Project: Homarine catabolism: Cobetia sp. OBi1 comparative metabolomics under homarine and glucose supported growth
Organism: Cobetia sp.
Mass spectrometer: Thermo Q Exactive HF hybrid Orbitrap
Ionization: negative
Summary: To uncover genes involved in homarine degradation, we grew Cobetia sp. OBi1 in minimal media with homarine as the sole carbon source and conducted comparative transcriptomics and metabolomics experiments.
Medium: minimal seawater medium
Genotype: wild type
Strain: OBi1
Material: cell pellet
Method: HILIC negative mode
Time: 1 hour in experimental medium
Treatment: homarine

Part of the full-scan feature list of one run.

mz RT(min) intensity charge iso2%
189.077 11.95 1.1e5 - -
190.073 11.95 7.8e4 - -
216.089 11.95 5.7e4 - -
183.067 11.95 4.9e4 - -
203.093 11.95 4.8e4 - -
127.050 11.95 4.7e4 - -
191.093 11.95 4.5e4 - -
119.060 11.95 4.3e4 - -
151.062 11.95 4.1e4 - -
271.023 11.95 4.1e4 - -
135.067 11.95 4.1e4 - -
93.045 11.95 3.5e4 - -
228.088 11.95 3.1e4 - -
158.046 11.95 3.0e4 - -
154.086 11.95 2.9e4 - -
177.040 11.95 2.9e4 - -
107.043 11.97 1.9e5 - -
123.055 11.97 1.9e5 - -
92.032 11.97 3.5e4 - -
74.993 11.98 1.5e5 - -
429.125 11.98 7.4e4 - -
134.972 11.98 6.1e4 - -
195.939 11.98 4.5e4 - -
150.030 11.98 4.3e4 - -
146.054 11.98 4.0e4 - -
156.056 11.98 4.0e4 - -
184.937 11.98 3.5e4 - -
117.091 11.98 2.9e4 - -
300.904 12.00 4.4e4 - -
169.098 12.00 4.1e4 - -
192.989 12.00 3.4e4 - -
129.018 12.02 2.4e5 - -
134.046 12.02 9.4e4 - -
248.078 12.02 4.3e4 - -
76.990 12.02 3.1e4 - -
135.035 12.02 2.9e4 - -
234.932 12.04 1.1e5 - -
245.114 12.04 5.1e4 - -
252.930 12.05 3.5e4 - -
143.107 12.07 1.1e5 - -
91.980 12.07 3.1e4 - -
103.039 12.09 1.6e5 - -
157.011 12.09 6.4e4 - -
78.972 12.09 3.1e4 - -
143.025 12.11 4.8e4 - -
98.035 12.11 3.9e4 - -
338.028 12.11 3.7e4 - -
102.026 12.12 1.8e5 - -
120.037 12.12 1.7e5 - -
122.035 12.12 1.4e5 - -
66.008 12.12 1.3e5 - -
172.062 12.12 7.3e4 - -
93.019 12.12 5.7e4 - -
88.987 12.12 3.8e4 - -
132.867 12.16 2.7e5 - -
123.901 12.16 2.7e5 - -
134.864 12.16 1.7e5 - -
286.912 12.16 1.1e5 - -
89.023 12.16 1.0e5 - -
68.024 12.16 6.1e4 - -
94.963 12.16 4.1e4 - -
300.980 12.16 4.0e4 - -
63.961 12.16 3.4e4 - -
316.045 12.17 2.5e5 - -
85.028 12.17 1.4e5 - -
345.011 12.17 6.3e4 - -
159.011 12.17 4.9e4 - -
232.990 12.17 3.2e4 - -
192.997 12.19 1.1e5 - -
200.997 12.19 6.6e4 - -
93.019 12.19 4.7e4 - -
537.113 12.19 4.4e4 - -
215.081 12.19 3.2e4 - -
76.990 12.19 3.2e4 - -
170.009 12.21 1.1e5 - -
103.998 12.21 6.9e4 - -
154.061 12.21 3.5e4 - -
143.070 12.21 3.4e4 - -
628.056 12.21 2.9e4 - -
212.131 12.23 7.7e4 - -
606.074 12.24 2.3e5 1 -
302.534 12.24 8.9e4 - -
221.154 12.24 3.4e4 - -
332.884 12.24 3.1e4 - -
276.988 12.28 8.0e4 - -
154.086 12.28 2.8e4 - -
91.058 12.28 2.8e4 - -
61.017 12.30 1.3e5 - -
90.009 12.30 1.1e5 - -
157.011 12.30 9.3e4 - -
216.089 12.30 4.7e4 - -
184.062 12.30 4.1e4 - -
200.094 12.30 3.8e4 - -
158.046 12.30 3.3e4 - -
61.027 12.32 5.6e4 - -
108.038 12.32 5.3e4 - -
119.060 12.32 5.2e4 - -
183.067 12.32 4.5e4 - -
166.995 12.32 4.3e4 - -
228.089 12.32 4.1e4 - -
160.062 12.32 3.7e4 - -
156.056 12.32 3.5e4 - -
174.078 12.32 2.8e4 - -
76.003 12.33 9.2e4 - -
499.171 12.33 4.7e4 - -
225.089 12.33 4.0e4 - -
111.008 12.33 3.7e4 - -
102.018 12.33 3.1e4 - -
135.067 12.33 2.9e4 - -
164.082 12.35 5.4e4 - -
201.078 12.35 4.4e4 - -
191.093 12.35 3.7e4 - -
479.145 12.35 3.7e4 - -
174.067 12.35 3.6e4 - -
415.141 12.35 3.3e4 - -
375.131 12.37 2.8e5 - -
416.145 12.37 2.6e5 - -
355.153 12.37 9.3e4 - -
399.155 12.37 6.6e4 - -
459.114 12.37 4.9e4 - -
374.128 12.37 4.6e4 - -
481.096 12.37 3.8e4 - -
471.085 12.37 3.3e4 - -
389.126 12.39 8.1e4 - -
397.113 12.39 5.1e4 - -
415.111 12.39 3.2e4 - -
473.082 12.40 4.5e4 - -
391.106 12.40 2.9e4 - -
61.998 12.44 9.7e4 - -
84.989 12.44 4.1e4 - -
61.017 12.46 1.2e5 - -
351.143 12.46 3.1e4 - -
154.061 12.46 2.9e4 - -
431.007 12.48 1.0e5 - -
368.052 12.48 7.6e4 - -
76.990 12.48 3.5e4 - -
375.119 12.48 3.5e4 - -
346.872 12.48 3.3e4 - -
94.037 12.48 3.2e4 - -
326.092 12.49 8.9e4 - -
426.022 12.51 1.5e5 - -
61.004 12.51 5.7e4 - -
211.062 12.51 3.5e4 - -
103.002 12.53 1.4e5 - -
172.007 12.53 3.8e4 - -
177.040 12.53 3.1e4 - -
239.140 12.53 2.9e4 - -
144.974 12.55 1.3e5 - -
166.957 12.55 1.1e5 - -
188.939 12.55 7.6e4 - -
341.109 12.55 4.2e4 - -
176.928 12.55 3.6e4 - -
194.067 12.55 2.9e4 - -
118.926 12.55 2.8e4 - -
185.003 12.56 6.5e4 - -
103.002 12.60 1.6e5 - -
90.970 12.60 1.1e5 - -
61.027 12.60 5.4e4 - -
216.921 12.60 3.5e4 - -
358.881 12.60 3.0e4 - -
322.045 12.62 1.4e5 - -
125.899 12.62 1.1e5 - -
336.899 12.62 6.3e4 - -
300.904 12.62 4.4e4 - -
181.014 12.62 3.3e4 - -
227.202 12.62 3.0e4 - -
116.933 12.64 1.1e5 - -
252.931 12.64 3.3e4 - -
195.939 12.64 3.0e4 - -
162.959 12.65 1.6e5 - -
229.012 12.65 5.6e4 - -
84.989 12.65 4.1e4 - -
82.005 12.65 3.6e4 - -
138.019 12.67 1.5e5 - -
180.957 12.67 8.4e4 - -
204.913 12.67 4.2e4 - -
178.933 12.67 2.9e4 - -
115.003 12.69 2.4e5 - -
99.044 12.69 4.4e4 - -
169.098 12.69 3.3e4 - -
112.003 12.69 3.0e4 - -
74.993 12.71 1.7e5 - -
61.027 12.71 5.3e4 - -
258.038 12.71 3.5e4 - -
267.072 12.73 1.7e5 - -
61.998 12.73 8.7e4 - -
210.931 12.73 4.5e4 - -
286.912 12.73 3.0e4 - -
215.068 12.73 2.8e4 - -
116.958 12.74 4.2e4 - -
89.023 12.76 1.0e5 - -
135.030 12.80 3.0e4 - -
152.985 12.85 3.3e4 - -
504.085 12.87 9.1e4 - -
276.932 12.87 3.4e4 - -
212.132 12.89 6.7e4 - -
68.024 12.89 4.1e4 - -
240.547 12.91 8.2e4 - -
93.020 12.91 4.5e4 - -
678.095 12.92 5.6e4 - -
61.004 12.92 4.1e4 - -
91.039 12.92 2.9e4 - -
61.017 12.94 1.4e5 - -
338.544 12.94 4.6e4 - -
526.066 12.94 4.2e4 - -
131.035 12.96 2.5e5 - -
122.035 12.96 2.0e5 - -
289.033 12.96 1.8e5 - -
246.110 12.96 1.4e5 - -
94.003 12.96 4.5e4 - -
158.046 12.96 4.4e4 - -
150.030 12.96 4.0e4 - -
151.062 12.96 3.8e4 - -
146.054 12.96 3.3e4 - -
125.899 12.98 8.9e4 - -
268.092 12.98 4.5e4 - -
171.019 12.98 4.0e4 - -
137.046 12.98 2.9e4 - -
162.078 12.98 2.9e4 - -
185.010 12.98 2.9e4 - -
61.027 13.00 5.0e4 - -
246.930 13.02 4.7e4 - -
201.078 13.03 4.1e4 - -
203.093 13.03 3.8e4 - -
142.040 13.03 3.6e4 - -
205.073 13.03 3.2e4 - -
237.089 13.03 3.1e4 - -
325.184 13.03 3.0e4 - -
140.965 13.05 8.0e4 - -
298.914 13.05 3.7e4 - -
94.962 13.05 3.1e4 - -
61.001 13.07 2.3e5 - -
228.932 13.07 6.6e4 - -
211.062 13.07 3.0e4 - -
122.966 13.08 9.7e4 - -
89.013 13.08 6.6e4 - -
160.948 13.08 4.2e4 - -
160.062 13.08 3.9e4 - -
158.071 13.08 3.2e4 - -
165.040 13.08 3.0e4 - -
124.001 13.08 2.8e4 - -
212.134 13.10 5.9e4 - -
98.035 13.10 4.2e4 - -
112.003 13.10 3.2e4 - -
221.154 13.10 3.2e4 - -
139.975 13.12 3.5e4 - -
188.057 13.12 3.0e4 - -
66.008 13.14 1.7e5 - -
101.023 13.14 1.6e5 - -
90.970 13.14 1.3e5 - -
80.011 13.14 1.2e5 - -
76.003 13.14 1.1e5 - -
76.987 13.14 1.0e5 - -
137.940 13.14 9.8e4 - -
282.020 13.14 8.6e4 - -
212.017 13.14 7.5e4 - -
135.055 13.14 7.2e4 - -
587.030 13.14 6.1e4 - -
139.050 13.14 5.7e4 - -
183.067 13.14 4.6e4 - -
135.030 13.14 4.0e4 - -
204.089 13.14 3.7e4 - -
191.057 13.14 2.8e4 - -
115.050 13.14 2.8e4 - -
425.081 13.16 6.1e4 - -
154.086 13.16 3.0e4 - -
178.903 13.17 5.5e4 - -
171.138 13.17 4.9e4 - -
74.993 13.21 1.6e5 - -
212.131 13.21 5.9e4 - -
95.007 13.21 4.2e4 - -
111.008 13.21 3.7e4 - -
244.166 13.21 3.5e4 - -
90.922 13.23 3.3e4 - -
193.073 13.25 3.3e4 - -
178.933 13.25 2.9e4 - -
61.002 13.27 5.0e4 - -
311.169 13.27 2.8e4 - -
258.921 13.28 4.1e4 - -
92.032 13.28 3.2e4 - -
123.008 13.30 3.0e4 - -
61.027 13.32 5.7e4 - -
82.029 13.34 2.2e5 - -
135.035 13.34 3.2e4 - -
367.036 13.36 1.6e5 - -
157.011 13.36 7.5e4 - -
362.051 13.36 6.6e4 - -
104.024 13.36 3.4e4 - -
132.029 13.37 3.1e4 - -
174.946 13.41 6.0e4 - -
78.958 13.43 1.1e5 - -
200.986 13.43 6.6e4 - -
94.992 13.43 6.2e4 - -
173.986 13.43 5.7e4 - -
79.956 13.43 3.0e4 - -
193.973 13.44 5.4e4 - -
170.987 13.44 4.1e4 - -
154.086 13.44 3.3e4 - -
149.008 13.46 1.1e5 - -
153.980 13.46 3.0e4 - -
137.040 13.48 4.4e4 - -
61.002 13.52 1.3e5 - -
297.071 13.52 7.0e4 - -
61.027 13.52 4.7e4 - -
158.943 13.52 3.4e4 - -
252.924 13.52 2.9e4 - -
134.972 13.52 2.8e4 - -
263.475 13.52 2.8e4 - -
402.995 13.53 7.5e4 - -
120.993 13.53 3.4e4 - -
527.958 13.53 3.3e4 - -
319.053 13.53 3.0e4 - -
107.933 13.55 8.5e4 - -
317.099 13.55 2.9e4 - -
118.950 13.57 2.9e4 - -
139.975 13.57 2.8e4 - -
198.954 13.59 3.8e4 - -
233.924 13.59 3.0e4 - -
76.990 13.61 3.2e4 - -
196.062 13.66 2.8e4 - -
122.035 13.68 2.4e5 - -
152.045 13.68 6.7e4 - -
183.067 13.68 3.8e4 - -
191.057 13.68 3.7e4 - -
151.062 13.68 3.0e4 - -
78.972 13.68 2.9e4 - -
82.040 13.70 2.7e5 - -
110.035 13.70 2.1e5 - -
111.019 13.70 1.1e5 - -
93.020 13.70 8.7e4 - -
272.883 13.70 8.3e4 - -
138.030 13.70 4.8e4 - -
225.089 13.70 4.2e4 - -
174.078 13.70 3.0e4 - -
86.024 13.71 2.5e5 - -
65.997 13.71 1.2e5 - -
140.046 13.71 5.9e4 - -
142.040 13.71 4.0e4 - -
153.030 13.71 3.5e4 - -
132.029 13.71 3.2e4 - -
112.003 13.71 2.9e4 - -
158.934 13.75 1.3e5 - -
211.062 13.75 3.9e4 - -
122.035 13.77 2.6e5 - -
134.035 13.77 2.4e5 - -
130.040 13.77 2.2e5 - -
97.040 13.77 2.0e5 - -
157.051 13.77 1.9e5 - -
99.019 13.77 1.9e5 - -
107.024 13.77 1.9e5 - -
186.078 13.77 1.5e5 - -
93.008 13.77 1.5e5 - -
76.987 13.77 1.4e5 - -
121.040 13.77 1.3e5 - -
76.003 13.77 1.2e5 - -
189.077 13.77 1.1e5 - -
177.077 13.77 9.5e4 - -
117.928 13.77 8.7e4 - -
198.078 13.77 8.6e4 - -
238.891 13.77 8.2e4 - -
173.046 13.77 6.8e4 - -
160.051 13.77 6.6e4 - -
164.046 13.77 6.4e4 - -
165.077 13.77 6.1e4 - -
262.953 13.77 5.8e4 - -
133.040 13.77 5.8e4 - -
135.030 13.77 5.7e4 - -
112.039 13.77 5.5e4 - -
120.019 13.77 5.3e4 - -
156.056 13.77 5.0e4 - -
184.062 13.77 4.9e4 - -
174.067 13.77 4.8e4 - -
210.078 13.77 4.5e4 - -
185.083 13.77 4.4e4 - -
188.057 13.77 3.9e4 - -
180.077 13.77 3.5e4 - -
131.035 13.78 2.8e5 - -
105.045 13.78 2.6e5 - -
163.062 13.78 2.4e5 - -
95.024 13.78 2.4e5 - -
123.055 13.78 2.2e5 - -
118.040 13.78 2.1e5 - -
121.051 13.78 2.1e5 - -
171.067 13.78 2.1e5 - -
159.067 13.78 2.0e5 - -
150.066 13.78 1.9e5 - -
81.045 13.78 1.9e5 - -
409.001 13.78 1.8e5 - -
252.915 13.78 1.8e5 - -
124.051 13.78 1.8e5 - -
87.019 13.78 1.4e5 - -
90.009 13.78 1.4e5 - -
138.066 13.78 1.3e5 - -
162.066 13.78 1.3e5 - -
147.067 13.78 1.3e5 - -
175.062 13.78 1.2e5 - -
138.970 13.78 1.0e5 - -
125.035 13.78 1.0e5 - -
173.082 13.78 9.5e4 - -
184.985 13.78 8.8e4 - -
